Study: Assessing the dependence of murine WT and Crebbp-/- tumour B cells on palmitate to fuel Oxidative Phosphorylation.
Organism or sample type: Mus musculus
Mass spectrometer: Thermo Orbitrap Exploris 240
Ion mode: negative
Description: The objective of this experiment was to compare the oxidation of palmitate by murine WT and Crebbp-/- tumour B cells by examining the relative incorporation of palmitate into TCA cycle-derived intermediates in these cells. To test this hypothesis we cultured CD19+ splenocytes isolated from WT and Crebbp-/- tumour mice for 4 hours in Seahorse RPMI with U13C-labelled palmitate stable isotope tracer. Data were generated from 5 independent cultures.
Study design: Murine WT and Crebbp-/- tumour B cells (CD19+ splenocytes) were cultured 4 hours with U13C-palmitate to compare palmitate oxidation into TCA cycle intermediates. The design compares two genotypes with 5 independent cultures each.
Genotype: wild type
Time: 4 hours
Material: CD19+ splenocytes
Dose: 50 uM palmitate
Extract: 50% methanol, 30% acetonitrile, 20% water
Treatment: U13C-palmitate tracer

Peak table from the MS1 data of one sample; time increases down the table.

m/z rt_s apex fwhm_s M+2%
685.543 86 5.8e5 13 -
284.263 86 4.4e5 16 -
714.578 86 4.4e5 12 -
464.315 86 2.7e5 12 -
199.134 86 1.7e5 18 -
462.299 86 1.7e5 7 -
438.271 86 1.5e5 10 -
826.663 86 1.5e5 19 -
223.065 86 1.5e5 10 -
468.332 86 1.4e5 7 -
461.160 86 1.0e5 13 -
795.667 86 8.9e4 12 -
527.407 86 7.0e4 9 -
821.575 87 6.2e5 21 -
500.278 87 5.9e5 10 -
255.245 87 5.7e5 10 -
414.200 87 5.7e5 12 -
524.278 87 4.9e5 9 -
167.038 87 3.9e5 7 -
386.182 87 3.1e5 17 -
185.118 87 2.5e5 10 -
794.553 87 2.4e5 16 -
420.297 87 2.4e5 14 -
373.277 87 2.0e5 17 -
478.294 87 1.7e5 8 -
382.206 87 1.4e5 20 -
720.497 87 1.1e5 16 -
197.118 87 1.1e5 8 -
249.080 87 8.2e4 7 -
419.320 87 7.9e4 9 -
74.171 87 7.7e4 6 -
235.122 87 7.2e4 10 -
255.247 88 4.6e5 10 -
208.098 88 2.9e5 9 -
460.328 88 1.5e5 7 -
848.595 88 1.5e5 13 -
226.931 88 1.4e5 11 -
482.756 88 1.2e5 7 -
257.176 88 1.0e5 9 -
698.574 88 9.2e4 11 -
436.283 89 5.3e5 9 -
452.278 89 5.2e5 9 -
166.040 89 2.7e5 6 -
225.080 89 2.2e5 7 -
764.563 89 1.9e5 17 -
580.326 89 1.6e5 8 -
149.010 89 1.6e5 11 -
255.252 89 1.3e5 4 -
438.299 89 1.3e5 7 -
830.592 89 1.1e5 4 -
270.025 89 1.0e5 7 -
371.030 89 9.7e4 6 -
166.044 89 9.2e4 10 -
226.987 89 7.5e4 27 -
437.267 90 5.6e5 11 -
154.041 90 4.1e5 43 -
143.108 90 4.0e5 6 -
435.252 90 2.6e5 10 -
242.176 90 2.2e5 5 -
136.991 90 1.8e5 29 -
604.325 90 1.6e5 9 -
540.331 90 1.4e5 10 -
568.362 90 1.4e5 9 -
742.609 90 1.2e5 14 -
457.298 90 9.5e4 11 -
177.092 90 9.1e4 8 -
247.137 90 8.7e4 6 -
476.278 90 7.8e4 6 -
606.341 90 7.3e4 7 -
139.082 90 6.2e4 5 -
542.346 91 2.7e5 8 -
572.379 91 2.1e5 7 -
463.283 91 1.2e5 10 -
689.418 91 1.2e5 7 -
325.156 91 9.1e4 14 -
598.372 91 8.5e4 9 -
570.341 92 6.5e5 10 -
253.217 92 2.5e5 37 -
141.092 92 1.4e5 10 -
494.325 92 1.4e5 7 -
239.093 92 1.1e5 24 -
189.140 92 1.1e5 11 -
542.310 93 2.1e5 6 -
661.387 93 1.3e5 9 -
129.092 93 1.3e5 10 -
260.129 93 9.5e4 4 -
194.119 93 9.3e4 12 -
181.087 93 8.7e4 5 -
482.254 94 2.1e5 14 -
269.103 94 1.5e5 8 -
344.150 94 1.4e5 6 -
183.103 94 1.2e5 10 -
201.113 94 1.1e5 6 -
221.082 94 7.8e4 6 -
115.076 95 4.2e5 4 -
171.066 95 4.1e5 16 -
503.207 95 3.7e5 3 -
241.144 95 3.6e5 4 -
513.359 95 3.4e5 6 -
101.061 95 3.2e5 5 -
357.062 95 3.0e5 3 -
226.109 95 2.9e5 5 -
199.098 95 2.9e5 7 -
209.046 95 2.6e5 4 -
215.092 95 2.4e5 12 -
296.114 95 2.4e5 6 -
254.698 95 2.2e5 3 -
201.077 95 2.2e5 18 -
217.108 95 2.1e5 5 -
71.014 95 2.1e5 25 -
227.092 95 2.1e5 14 -
157.087 95 2.0e5 5 -
170.082 95 2.0e5 5 -
327.108 95 1.9e5 4 -
213.077 95 1.8e5 7 -
187.098 95 1.8e5 5 -
199.061 95 1.8e5 8 -
224.093 95 1.7e5 5 -
254.103 95 1.5e5 12 -
420.170 95 1.5e5 4 -
129.056 95 1.5e5 15 -
173.082 95 1.4e5 5 -
197.082 95 1.3e5 6 -
225.077 95 1.3e5 10 -
312.145 95 1.2e5 5 -
155.071 95 1.2e5 6 -
213.113 95 1.2e5 13 -
143.071 95 1.1e5 15 -
113.061 95 1.0e5 16 -
241.072 95 9.9e4 5 -
255.088 95 9.2e4 5 -
324.145 95 9.1e4 5 -
169.051 95 9.0e4 13 -
223.061 95 8.5e4 6 -
240.124 95 8.3e4 8 -
436.165 95 8.0e4 4 -
198.077 95 7.8e4 10 -
241.108 95 7.4e4 8 -
99.045 95 7.2e4 26 -
271.082 95 6.9e4 5 -
210.077 95 6.6e4 7 -
211.098 95 6.6e4 7 -
180.034 95 6.3e4 6 -
277.108 95 6.1e4 5 -
389.154 96 3.7e5 5 -
311.114 96 3.5e5 5 -
187.061 96 2.8e5 12 -
243.087 96 2.7e5 12 -
173.046 96 2.4e5 13 -
156.067 96 1.7e5 6 -
188.093 96 1.6e5 19 -
313.129 96 1.3e5 4 -
181.062 96 1.2e5 5 -
242.103 96 1.1e5 17 -
231.088 96 1.1e5 5 -
271.119 96 1.1e5 5 -
240.088 96 1.1e5 17 -
329.124 96 1.1e5 8 -
471.313 96 1.0e5 10 -
229.108 96 7.7e4 8 -
245.103 96 7.6e4 6 -
257.103 96 7.5e4 5 -
129.019 97 4.6e5 12 -
205.064 97 4.4e5 10 -
87.045 97 3.0e5 17 -
372.126 97 3.0e5 12 -
244.119 97 2.8e5 9 -
161.046 97 1.9e5 21 -
282.098 97 1.6e5 6 -
229.072 97 1.5e5 14 -
605.258 97 1.1e5 23 -
189.077 97 1.0e5 16 -
174.077 97 1.0e5 6 -
375.170 97 8.5e4 10 -
82.961 97 7.7e4 18 -
267.065 97 7.4e4 11 -
216.088 97 7.4e4 15 -
175.061 97 7.0e4 15 -
451.254 97 6.3e4 5 -
142.051 97 5.5e4 19 -
184.062 97 4.1e5 16 -
207.066 97 1.4e5 8 -
147.030 97 1.2e5 16 -
353.188 97 9.7e4 11 -
79.957 97 9.2e4 9 -
167.054 97 8.1e4 31 -
203.056 97 7.0e4 13 -
100.004 97 5.9e4 37 -
162.031 97 4.6e4 13 -
78.959 97 4.5e4 10 -
132.868 97 3.6e4 15 -
140.072 98 3.3e5 17 -
215.056 98 2.2e5 17 -
157.051 98 2.2e5 20 -
308.057 98 1.5e5 17 -
402.193 98 1.2e5 6 -
527.407 98 8.7e4 7 -
164.035 98 7.6e4 24 -
580.258 98 6.2e4 13 -
113.036 98 5.8e4 31 -
245.067 98 5.7e4 8 -
192.103 98 4.8e4 18 -
127.015 98 4.3e4 21 -
212.093 98 4.0e4 32 -
129.019 99 4.4e5 14 -
168.050 99 3.9e5 11 -
115.040 99 1.7e5 48 -
90.971 99 1.3e5 19 -
106.041 99 1.0e5 6 -
380.186 99 9.3e4 12 -
119.035 99 8.9e4 22 -
88.040 99 8.1e4 25 -
209.091 99 6.4e4 11 -
286.013 99 5.1e4 17 -
627.240 99 5.1e4 21 -
202.072 99 4.0e4 9 -
137.987 99 3.6e4 18 -
98.967 100 7.4e4 22 -
167.051 100 6.0e4 19 -
184.109 100 5.4e4 20 -
131.035 100 4.6e4 17 -
147.045 100 4.5e4 15 -
184.091 101 3.6e4 5 -
168.050 102 4.0e5 17 -
91.040 102 2.1e5 45 -
103.040 102 1.6e5 26 -
632.256 102 1.4e5 22 -
208.043 102 3.7e4 14 -
541.127 102 3.5e4 9 -
102.056 103 2.3e5 23 -
133.051 103 1.3e5 19 -
379.138 103 7.3e4 30 -
519.145 103 4.1e4 18 -
154.051 103 3.8e4 19 -
377.142 104 6.6e5 42 -
183.077 104 2.4e5 18 -
399.124 104 7.4e4 37 -
358.142 104 5.3e4 12 -
268.071 104 5.2e4 18 -
116.072 104 3.9e4 50 -
73.030 105 5.7e5 37 -
116.929 105 2.5e5 5 -
183.078 105 2.3e5 14 -
179.035 105 8.2e4 18 -
191.035 105 5.9e4 18 -
343.063 105 5.2e4 14 -
172.993 105 5.0e4 12 -
127.051 105 4.8e4 24 -
443.150 105 4.5e4 33 -
118.051 106 9.7e4 16 -
305.994 106 5.4e4 13 -
206.047 107 5.9e5 43 -
355.098 107 3.3e5 39 -
272.019 107 1.4e5 40 -
378.146 107 9.1e4 33 -
80.917 107 4.1e4 26 -
610.212 107 3.5e4 13 -
240.022 108 6.0e4 18 -
180.058 108 4.5e4 6 -
633.259 108 4.0e4 26 -
93.035 109 5.6e5 12 -
250.037 109 2.1e5 43 -
100.986 109 1.3e5 65 -
93.001 109 1.2e5 45 -
395.090 109 6.8e4 40 -
116.035 109 4.6e4 33 -
172.000 109 4.2e4 13 -
266.011 109 3.9e4 38 -
283.274 109 3.9e4 8 -
357.094 109 3.6e4 21 -
421.168 109 1.7e5 39 -
290.029 109 1.3e5 42 -
183.067 109 3.9e4 28 -
165.058 110 1.1e5 6 -
505.151 110 6.6e4 29 -
356.101 110 4.8e4 32 -
461.062 110 3.6e4 17 -
106.041 111 1.4e5 9 -
312.011 111 1.2e5 39 -
92.022 111 8.3e4 34 -
137.036 111 4.0e4 10 -
89.043 112 7.0e5 55 -
167.066 112 4.9e4 51 -
448.179 112 3.5e4 15 -
129.019 114 3.2e5 4 -
77.013 114 3.2e5 5 -
149.001 114 5.6e4 21 -
75.018 114 5.5e4 7 -
255.242 114 5.3e4 11 -
556.326 115 5.0e5 5 -
74.025 115 1.3e5 32 -
165.058 115 1.1e5 10 -
223.075 115 5.9e4 26 -
866.555 115 3.7e4 9 -
166.059 116 5.2e4 6 -
99.028 116 3.5e4 21 -
171.012 117 7.4e4 29 -
270.102 117 3.6e4 17 -
93.035 119 6.9e5 11 -
357.047 119 2.2e5 21 -
122.025 119 3.6e4 33 -
122.968 120 6.7e4 43 -
188.939 120 4.1e4 42 -
92.025 120 4.9e4 30 -
73.030 121 4.2e5 4 -
220.062 121 1.3e5 28 -
172.958 122 2.2e5 23 -
93.019 122 5.7e4 28 -
232.925 122 4.4e4 15 -
654.238 122 4.4e4 31 -
141.021 122 3.9e4 15 -
121.041 122 3.6e4 19 -
154.041 123 3.8e5 7 -
228.932 124 4.3e4 32 -
377.983 124 3.5e4 33 -
154.947 125 5.8e4 15 -
74.025 126 1.3e5 66 -
165.058 128 1.4e5 6 -
100.946 128 7.6e4 15 -
527.132 128 6.3e4 20 -
71.014 129 1.8e5 13 -
432.024 129 4.4e4 14 -
470.009 130 7.2e4 33 -
320.896 130 4.0e4 22 -
75.000 131 9.3e4 7 -
109.041 131 9.1e4 42 -
91.030 131 5.1e4 29 -
491.991 132 6.6e4 15 -
275.935 132 4.0e4 31 -
168.057 133 2.9e5 4 -
106.041 134 1.6e5 6 -
239.023 134 4.9e4 27 -
185.112 134 4.5e4 55 -
173.082 134 4.4e4 11 -
75.017 134 7.5e4 5 -
176.010 135 4.7e5 20 -
98.949 135 2.5e5 15 -
194.906 135 1.0e5 31 -
298.914 135 7.5e4 30 -
166.060 135 4.4e4 14 -
168.082 135 4.2e4 47 -
153.072 135 3.9e4 50 -
222.021 135 3.8e4 41 -
136.096 136 2.6e5 19 -
166.066 136 3.9e4 41 -
94.066 138 4.5e5 17 -
108.996 138 2.7e5 37 -
165.058 138 1.3e5 6 -
220.936 140 9.1e4 38 -
603.119 140 5.1e4 28 -
73.030 141 5.1e5 20 -
298.943 141 1.1e5 7 -
410.042 141 8.7e4 37 -
787.532 141 4.7e4 42 -
270.216 141 3.6e4 12 -
205.160 142 3.8e5 42 -
75.010 142 2.5e5 12 -
225.186 142 1.0e5 23 -
189.132 142 8.2e4 22 -
75.012 142 6.2e4 22 -
336.898 142 5.0e4 32 -
325.311 142 3.7e4 23 -
76.988 143 9.2e4 7 -
392.031 143 7.7e4 31 -
255.230 143 6.3e4 15 -
186.158 143 3.9e4 20 -
214.189 143 3.7e4 22 -
295.228 143 3.6e4 22 -
183.139 144 8.6e4 26 -
301.217 144 7.6e4 19 -
191.119 144 6.0e4 21 -
244.985 144 4.2e4 21 -
211.134 144 4.1e4 24 -
225.044 144 3.5e4 15 -
269.249 145 4.8e5 26 -
175.002 145 1.3e5 9 -
299.202 145 8.6e4 19 -
141.021 145 4.4e4 22 -
286.010 145 4.2e4 11 -
185.155 146 2.6e5 25 -
143.108 146 2.1e5 21 -
199.134 146 1.5e5 26 -
213.150 146 1.3e5 25 -
163.015 146 1.2e5 22 -
227.165 146 8.4e4 30 -
177.092 146 7.2e4 19 -
159.007 146 6.9e4 8 -
267.233 146 6.3e4 22 -
82.043 146 6.0e4 19 -
283.192 146 4.5e4 21 -
294.179 146 4.3e4 19 -
224.028 146 4.3e4 56 -
145.004 146 3.9e4 15 -
281.249 147 7.2e5 26 -
91.022 147 6.4e5 61 -
135.971 147 6.0e5 12 -
241.217 147 5.8e5 28 -
227.202 147 3.4e5 31 -
129.092 147 3.1e5 18 -
199.170 147 2.4e5 23 -
